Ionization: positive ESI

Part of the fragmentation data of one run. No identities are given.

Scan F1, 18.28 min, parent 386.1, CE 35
368.0 25
311.0 126
257.0 999
240.0 80
209.0 86

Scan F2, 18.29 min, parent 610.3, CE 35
578.3 98
577.3 202
449.2 356
448.2 999
436.2 128
398.3 358
397.2 944
368.2 97
365.2 120
195.1 165

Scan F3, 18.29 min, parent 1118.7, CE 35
1090.4 310
963.0 524
893.9 999
828.8 432
500.6 294

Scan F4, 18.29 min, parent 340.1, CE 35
294.0 28
148.2 999
147.1 800
120.1 25
119.1 21

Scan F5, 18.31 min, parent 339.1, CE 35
147.1 999
119.2 29

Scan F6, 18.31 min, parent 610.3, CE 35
578.3 89
577.2 208
449.2 218
448.2 999
436.1 142
398.3 257
397.3 941
368.3 103
365.3 118
195.1 147

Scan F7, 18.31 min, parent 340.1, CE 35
293.9 22
148.1 999
147.1 824
120.2 24

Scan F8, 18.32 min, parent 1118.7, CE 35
995.0 840
957.6 530
906.8 999
647.2 244

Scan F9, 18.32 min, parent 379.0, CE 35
311.0 999
310.0 310

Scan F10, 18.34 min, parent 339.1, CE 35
147.1 999
119.1 28

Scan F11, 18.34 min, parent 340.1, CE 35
322.3 20
148.1 999
147.1 886
120.1 32
119.3 27

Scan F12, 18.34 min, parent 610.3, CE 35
578.3 98
577.3 215
449.2 255
448.2 994
436.1 148
398.2 303
397.2 999
368.2 115
365.2 104
195.1 166

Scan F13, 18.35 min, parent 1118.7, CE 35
852.5 999

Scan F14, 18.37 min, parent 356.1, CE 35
339.1 366
337.3 307
298.8 320
285.9 569
268.1 295
266.9 634
164.2 999
163.2 950
146.2 324
130.8 483

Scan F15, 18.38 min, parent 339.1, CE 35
147.0 999
119.2 26

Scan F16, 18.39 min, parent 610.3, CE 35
578.2 98
577.2 248
449.3 265
448.2 999
436.1 144
398.3 272
397.2 997
368.2 111
365.2 137
195.1 160

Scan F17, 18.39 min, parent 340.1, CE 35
322.1 50
294.0 29
266.2 29
148.2 999
147.0 908
120.1 35
119.1 40

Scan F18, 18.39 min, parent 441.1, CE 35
423.2 550
394.8 182
392.9 83
360.3 82
355.3 61
343.9 999
235.1 72
217.3 64
193.1 624
182.2 65

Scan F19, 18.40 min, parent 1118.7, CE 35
1101.7 999
329.3 777

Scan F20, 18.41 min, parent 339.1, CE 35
147.1 999
119.2 27

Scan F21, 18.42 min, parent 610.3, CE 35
578.3 98
577.3 236
449.3 256
448.2 963
436.1 159
398.2 269
397.2 999
368.2 111
365.2 105
195.2 132

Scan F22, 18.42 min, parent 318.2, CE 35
301.2 783
300.1 991
258.1 274
240.2 43
239.1 44
201.1 48
175.2 999
158.1 586
157.2 237
144.2 354

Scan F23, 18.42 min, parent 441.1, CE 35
424.0 76
423.0 524
394.9 114
349.6 114
343.9 999
337.1 66
326.1 83
235.1 103
198.6 61
193.1 681

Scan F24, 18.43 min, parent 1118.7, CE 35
1101.2 816
956.5 637
894.1 999
877.4 937
483.2 598

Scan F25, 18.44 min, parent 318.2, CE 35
301.1 755
300.1 999
259.1 37
258.2 284
240.2 38
201.2 62
175.1 970
158.1 641
157.2 251
144.2 329

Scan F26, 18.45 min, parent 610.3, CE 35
578.4 96
577.3 247
449.2 224
448.2 936
436.1 153
398.4 259
397.2 999
368.2 113
365.2 118
195.1 157

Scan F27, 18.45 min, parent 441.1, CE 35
434.6 82
424.1 70
423.3 359
422.5 74
405.1 69
343.8 999
326.2 159
279.3 56
234.9 186
193.1 478

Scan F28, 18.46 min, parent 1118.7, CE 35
1100.9 245
1100.3 999
1092.1 147
1003.8 191
756.3 859
699.2 129
679.3 298
634.3 839
606.6 560

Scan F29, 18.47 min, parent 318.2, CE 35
301.1 748
300.2 999
283.2 45
259.1 58
258.1 272
201.2 74
175.2 972
158.2 535
157.2 223
144.1 300

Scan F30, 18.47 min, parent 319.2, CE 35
302.2 515
301.2 999
300.2 410
259.1 144
176.2 264
175.1 752
159.2 147
158.1 499
157.1 168
144.1 208

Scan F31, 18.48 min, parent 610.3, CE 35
578.4 84
577.3 212
449.2 247
448.2 999
436.1 140
398.2 266
397.3 949
368.2 132
365.3 122
195.1 139

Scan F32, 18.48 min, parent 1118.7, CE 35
1074.1 999
1046.5 584
951.2 236
818.1 291
667.1 631

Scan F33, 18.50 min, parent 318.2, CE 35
301.1 980
300.1 877
259.1 49
258.1 273
201.2 49
175.2 999
158.2 561
157.1 299
144.1 285
112.2 45

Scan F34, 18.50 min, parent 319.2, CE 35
302.2 353
301.2 987
300.2 802
259.2 116
258.2 196
176.2 216
175.2 999
158.2 645
157.2 225
144.1 294

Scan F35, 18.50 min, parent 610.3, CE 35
578.3 85
577.3 256
449.3 230
448.2 999
436.1 128
398.3 236
397.2 944
368.2 108
365.3 117
195.1 160

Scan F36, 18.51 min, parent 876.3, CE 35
857.8 22
713.9 39
652.1 90
531.0 999
439.2 30
369.1 613
351.1 156
345.8 26
291.2 23

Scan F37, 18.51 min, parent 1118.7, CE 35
1100.3 999
933.4 494
796.7 589

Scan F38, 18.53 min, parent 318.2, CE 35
301.2 760
300.2 952
283.2 31
258.1 288
240.1 31
201.2 66
175.1 999
158.1 604
157.2 162
144.1 236

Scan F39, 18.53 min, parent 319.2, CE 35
302.2 474
301.1 999
300.2 534
259.2 162
258.1 190
176.1 255
175.2 893
158.1 597
157.2 184
144.1 256

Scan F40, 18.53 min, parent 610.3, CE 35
577.2 241
449.2 238
448.2 999
436.2 132
398.2 236
397.3 945
368.2 98
365.2 116
236.1 87
195.1 149

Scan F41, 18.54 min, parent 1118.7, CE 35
1086.5 999
987.8 246
969.1 848
963.0 159
950.7 151
934.3 488
933.6 383
797.0 103
572.4 673

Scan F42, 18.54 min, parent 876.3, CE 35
824.0 22
818.1 46
766.4 29
713.6 37
652.1 90
531.0 999
439.2 39
369.0 557
351.0 153
277.2 36

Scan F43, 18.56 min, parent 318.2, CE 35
301.2 749
300.2 964
258.0 292
240.2 59
201.2 52
175.1 999
158.2 538
157.1 272
144.1 285
139.3 39

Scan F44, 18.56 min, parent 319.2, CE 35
302.1 341
301.1 999
300.1 738
259.2 127
258.1 187
176.2 171
175.2 945
158.2 550
157.2 229
144.1 273

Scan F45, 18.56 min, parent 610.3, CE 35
578.3 85
577.3 246
449.2 258
448.2 968
436.1 132
398.3 271
397.3 999
368.2 123
365.2 121
195.1 131

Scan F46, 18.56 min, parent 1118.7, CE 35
1003.5 155
969.2 688
932.6 383
848.1 958
836.4 999
794.4 442
699.4 688
640.1 703

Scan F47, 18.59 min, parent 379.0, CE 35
310.9 999
310.0 396

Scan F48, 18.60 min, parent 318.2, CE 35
301.1 796
300.2 999
259.2 40
258.1 247
240.2 45
201.3 43
175.1 901
158.1 621
157.2 228
144.1 328

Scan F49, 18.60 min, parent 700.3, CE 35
688.2 97
682.3 148
519.9 80
358.7 89
357.7 105
341.2 999
323.1 96
271.0 210
235.0 983
204.9 113

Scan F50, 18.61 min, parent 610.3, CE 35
578.3 76
577.3 236
449.2 246
448.2 999
436.1 131
398.3 236
397.3 989
368.2 109
365.2 113
195.1 147

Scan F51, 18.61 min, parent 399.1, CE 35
279.0 46
237.0 999
160.2 262

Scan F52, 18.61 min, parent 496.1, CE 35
479.2 999
478.0 294
450.1 144
439.6 301
432.6 168
407.2 206
399.4 134
288.2 344
278.1 238
262.1 152

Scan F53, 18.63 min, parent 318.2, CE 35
301.1 828
300.2 999
283.1 41
258.1 289
240.2 46
201.2 70
175.1 983
158.2 617
157.2 272
144.2 387

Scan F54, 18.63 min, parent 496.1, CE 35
479.1 999
477.9 110
468.1 87
460.0 56
436.5 49
399.0 355
375.1 125
297.2 60
271.5 54
218.1 44

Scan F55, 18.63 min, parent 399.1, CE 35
382.2 20
279.1 36
237.0 999
160.1 280

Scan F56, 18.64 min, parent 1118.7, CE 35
1101.1 132
1100.0 462
981.4 862
951.4 999
902.4 279

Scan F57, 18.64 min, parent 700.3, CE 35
681.9 159
669.7 177
598.7 186
520.1 279
517.9 404
490.6 276
358.1 160
341.1 999
323.3 276
235.2 916

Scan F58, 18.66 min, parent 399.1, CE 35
279.1 29
237.0 999
160.2 241

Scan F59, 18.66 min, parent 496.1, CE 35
479.1 999
460.1 71
452.1 133
416.2 73
399.0 405
374.9 121
351.3 107
348.2 155
166.3 83
163.0 138

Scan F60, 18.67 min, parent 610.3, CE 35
578.2 128
577.3 213
449.3 332
448.2 999
436.1 141
398.3 352
397.2 989
368.1 135
365.2 107
195.1 131

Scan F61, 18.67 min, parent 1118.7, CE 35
1100.7 999
836.1 726

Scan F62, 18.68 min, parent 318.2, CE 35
301.1 752
300.2 940
259.1 54
258.1 298
201.1 62
175.1 999
158.1 534
157.2 247
144.1 287
112.3 38

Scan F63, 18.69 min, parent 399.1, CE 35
279.1 37
237.0 999
160.1 280

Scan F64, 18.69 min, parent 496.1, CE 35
496.1 117
479.1 999
477.3 56
415.3 193
398.9 548
375.2 248
351.2 130
310.8 83
283.1 65
270.9 50

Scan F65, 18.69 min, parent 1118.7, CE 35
1028.6 801
956.2 999
905.6 469
649.5 268

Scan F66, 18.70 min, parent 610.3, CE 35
578.2 79
577.3 235
449.3 221
448.2 989
436.2 127
398.2 218
397.3 999
368.2 108
365.2 122
195.1 149

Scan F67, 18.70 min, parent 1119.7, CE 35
1101.0 999
1087.2 370
1009.7 333
909.9 445
584.4 716
397.3 224

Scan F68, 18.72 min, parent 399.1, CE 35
279.2 30
237.1 999
160.1 252

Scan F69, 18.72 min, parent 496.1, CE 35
478.8 999
475.9 83
474.8 149
454.8 116
419.2 47
399.0 464
375.1 387
315.8 42
266.2 47
173.3 40

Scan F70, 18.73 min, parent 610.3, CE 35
578.3 92
577.3 220
449.3 214
448.2 965
436.2 143
398.3 218
397.3 999
368.2 101
365.2 112
195.1 140

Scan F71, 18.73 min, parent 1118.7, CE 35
1086.9 999
960.6 754
693.1 260

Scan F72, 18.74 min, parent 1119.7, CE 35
841.1 999

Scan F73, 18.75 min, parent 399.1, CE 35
279.1 42
237.1 999
160.1 285

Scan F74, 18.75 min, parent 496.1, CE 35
479.6 155
479.0 839
478.0 999
468.4 94
453.5 176
408.5 87
399.2 260
375.4 130
374.6 115
271.1 71

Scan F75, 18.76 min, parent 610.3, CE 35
578.3 95
577.3 235
449.2 254
448.2 999
436.2 136
398.2 244
397.2 962
368.2 116
365.2 112
195.1 153

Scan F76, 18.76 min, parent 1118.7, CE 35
1100.7 334
969.3 329
883.1 999
873.5 257
745.4 302
734.4 122
611.0 233
551.0 285
501.3 415

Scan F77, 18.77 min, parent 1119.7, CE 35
1021.6 286
584.4 999

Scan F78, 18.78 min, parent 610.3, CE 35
578.3 106
577.3 221
449.2 259
448.2 999
436.2 143
398.3 245
397.3 965
368.3 115
365.3 127
195.1 144

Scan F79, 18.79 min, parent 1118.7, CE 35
1100.4 250
1090.5 836
917.2 321
798.4 561
745.3 999

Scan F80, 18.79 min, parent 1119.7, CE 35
1088.4 297
1057.5 211
1055.8 999
948.8 117

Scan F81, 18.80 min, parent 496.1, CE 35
479.0 750
477.9 999
463.3 96
442.3 88
375.2 227
299.5 76
268.3 187
262.2 249
225.3 89
163.0 106

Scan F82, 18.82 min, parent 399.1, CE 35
381.2 105
367.3 33
366.1 28
342.5 28
318.2 34
279.1 69
251.2 29
237.1 999
207.3 48
160.1 307

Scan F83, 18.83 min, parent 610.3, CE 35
578.3 91
577.3 239
449.3 239
448.2 944
436.2 123
398.3 256
397.3 999
368.1 97
365.2 126
195.2 147

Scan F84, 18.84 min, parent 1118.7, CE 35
1100.2 529
1087.0 839
1053.0 514
1013.2 443
667.4 999

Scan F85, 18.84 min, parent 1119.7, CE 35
992.3 999
953.4 157
939.5 193
750.2 94
649.4 458
626.3 125
435.3 244

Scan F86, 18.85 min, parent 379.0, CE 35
311.0 999
310.0 314

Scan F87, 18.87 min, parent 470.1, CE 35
324.0 999
162.1 246

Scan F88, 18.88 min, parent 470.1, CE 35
324.0 999
162.0 254

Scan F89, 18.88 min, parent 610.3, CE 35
578.2 93
577.3 220
449.2 241
448.2 999
436.2 145
398.2 275
397.2 933
368.2 106
365.2 111
195.1 119

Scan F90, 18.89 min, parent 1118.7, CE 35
1100.4 152
953.2 176
855.3 999
809.7 513
655.2 291
654.6 417
578.3 435
521.4 392

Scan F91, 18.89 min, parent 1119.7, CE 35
957.8 159
936.7 432
901.7 999
880.5 352
609.1 304
567.3 122
408.6 207

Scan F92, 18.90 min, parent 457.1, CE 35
439.0 597
421.1 108
403.0 235
385.2 29
373.1 100
361.0 205
337.1 138
319.1 35
295.1 999
277.0 54

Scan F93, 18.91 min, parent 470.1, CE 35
324.0 999
162.1 223

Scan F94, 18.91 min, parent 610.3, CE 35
578.3 97
577.3 214
449.2 243
448.2 962
436.1 133
398.2 279
397.2 999
368.2 114
365.3 114
195.1 143

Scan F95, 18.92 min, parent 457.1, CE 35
438.9 546
421.1 95
403.0 180
385.1 21
373.1 62
361.1 172
337.1 86
319.1 46
295.1 999
277.1 64

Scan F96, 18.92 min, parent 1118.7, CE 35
1020.0 577
792.2 382
746.4 999

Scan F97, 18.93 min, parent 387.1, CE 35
369.0 999

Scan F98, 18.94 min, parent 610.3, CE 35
578.3 95
577.3 238
449.2 299
448.2 965
436.1 154
398.3 296
397.2 999
368.2 107
365.3 109
195.1 150

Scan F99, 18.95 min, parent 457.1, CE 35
439.0 632
421.0 97
403.1 219
385.2 26
373.1 84
361.1 209
337.1 94
319.0 48
295.0 999
277.1 62

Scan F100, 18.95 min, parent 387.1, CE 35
369.1 999
207.2 24
